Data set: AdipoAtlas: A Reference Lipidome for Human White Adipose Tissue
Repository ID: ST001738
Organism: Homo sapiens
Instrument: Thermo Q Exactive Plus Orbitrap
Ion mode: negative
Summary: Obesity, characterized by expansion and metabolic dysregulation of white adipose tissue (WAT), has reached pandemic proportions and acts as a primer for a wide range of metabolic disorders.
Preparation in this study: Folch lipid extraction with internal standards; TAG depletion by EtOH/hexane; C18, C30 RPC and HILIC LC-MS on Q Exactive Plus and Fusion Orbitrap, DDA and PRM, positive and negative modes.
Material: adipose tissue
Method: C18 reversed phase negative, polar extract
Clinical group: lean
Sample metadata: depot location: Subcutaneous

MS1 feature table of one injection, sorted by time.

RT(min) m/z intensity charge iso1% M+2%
21.80 520.849 3.6e4 - - -
21.82 1134.815 4.1e4 - - -
21.83 157.872 4.3e4 - - -
21.93 136.863 7.7e5 - - -
21.93 160.976 1.8e5 - - -
21.97 873.706 8.2e4 1 54 -
21.97 1075.789 7.8e4 1 69 -
21.97 508.876 7.6e4 - - -
21.97 666.640 4.3e4 1 48 -
21.98 984.771 1.2e5 1 68 -
21.98 861.703 5.3e4 - - -
21.99 712.838 3.9e4 - - -
21.99 395.908 3.5e4 - - -
22.01 380.862 3.4e4 - - -
22.02 694.635 1.0e6 1 43 11
22.02 684.606 3.4e5 1 40 28
22.02 712.629 7.9e4 1 24 -
22.02 191.946 5.2e4 - - -
22.02 762.622 3.9e4 1 41 -
22.04 312.875 4.0e4 - - -
22.06 711.625 1.3e5 - - -
22.06 244.888 3.7e4 - - -
22.09 356.924 3.5e4 - - -
22.10 216.937 6.4e4 - - -
22.11 263.877 1.2e5 - - -
22.16 232.763 3.6e4 - - -
22.18 530.866 5.2e4 - - -
22.18 574.848 3.9e4 - - -
22.21 506.861 4.7e4 - - -
22.22 504.864 1.2e5 - - -
22.22 216.937 5.5e4 - - -
22.25 572.851 1.1e5 - - -
22.25 576.863 8.2e4 - - -
22.30 696.651 4.7e4 1 43 -
22.31 310.931 5.9e5 - - -
22.31 644.851 5.5e4 - - -
22.32 1000.793 4.4e4 - - -
22.34 1089.804 3.8e4 1 61 -
22.35 998.787 1.6e5 1 71 -
22.35 922.817 4.2e4 - - -
22.37 988.755 4.1e4 1 59 -
22.37 583.883 4.2e4 - - -
22.39 777.641 3.8e4 - - -
22.43 698.622 8.3e5 1 46 27
22.43 725.641 3.5e5 1 43 10
22.43 822.628 8.9e4 1 47 15
22.43 776.638 8.3e4 - - -
22.43 734.647 7.4e4 1 36 -
22.43 666.841 4.2e4 - - -
22.45 265.875 6.4e4 - - -
22.46 650.867 2.2e5 - - -
22.46 160.976 1.7e5 - - -
22.46 598.854 5.8e4 - - -
22.46 112.988 4.7e4 - - -
22.46 511.884 4.0e4 - - -
22.49 216.937 6.1e4 - - -
22.50 718.855 1.4e5 - - -
22.50 462.879 4.5e4 - - -
22.50 651.870 3.4e4 - - -
22.55 226.963 4.8e4 - - -
22.62 662.841 4.2e4 - - -
22.64 228.902 7.4e4 - - -
22.69 228.963 1.0e5 - - -
22.69 1012.802 1.1e5 1 58 26
22.69 216.937 6.4e4 - - -
22.69 594.842 5.6e4 - - -
22.69 488.886 4.0e4 - - -
22.70 1002.774 3.5e4 1 67 -
22.74 159.975 8.5e4 - - -
22.75 502.849 5.5e4 - - -
22.76 119.947 8.0e4 - - -
22.77 146.966 1.1e5 - - -
22.77 1447.962 4.0e4 - - -
22.78 594.854 5.9e4 - - -
22.80 181.976 3.9e4 - - -
22.81 116.921 6.3e4 - - -
22.81 579.872 3.6e4 - - -
22.83 115.920 4.2e5 - - -
22.83 537.900 7.9e4 - - -
22.84 642.835 3.4e4 - - -
22.89 808.833 3.6e4 - - -
22.89 708.826 5.8e4 - - -
22.89 156.981 3.9e4 - - -
22.90 230.899 5.1e4 - - -
22.90 662.829 4.3e4 - - -
22.91 160.935 4.5e4 - - -
22.93 112.987 6.4e4 - - -
22.94 605.887 5.7e4 - - -
22.94 459.884 3.8e4 - - -
22.95 100.933 3.2e5 - - -
22.95 1026.818 6.2e4 - - -
22.95 112.983 5.0e4 - - -
22.95 702.877 4.8e4 - - -
22.95 158.975 6.3e5 - - -
22.97 716.839 4.8e4 - - -
22.99 782.830 8.5e4 - - -
22.99 854.829 5.1e4 - - -
22.99 101.934 4.7e4 - - -
22.99 638.824 4.3e4 - - -
23.00 648.852 6.5e4 - - -
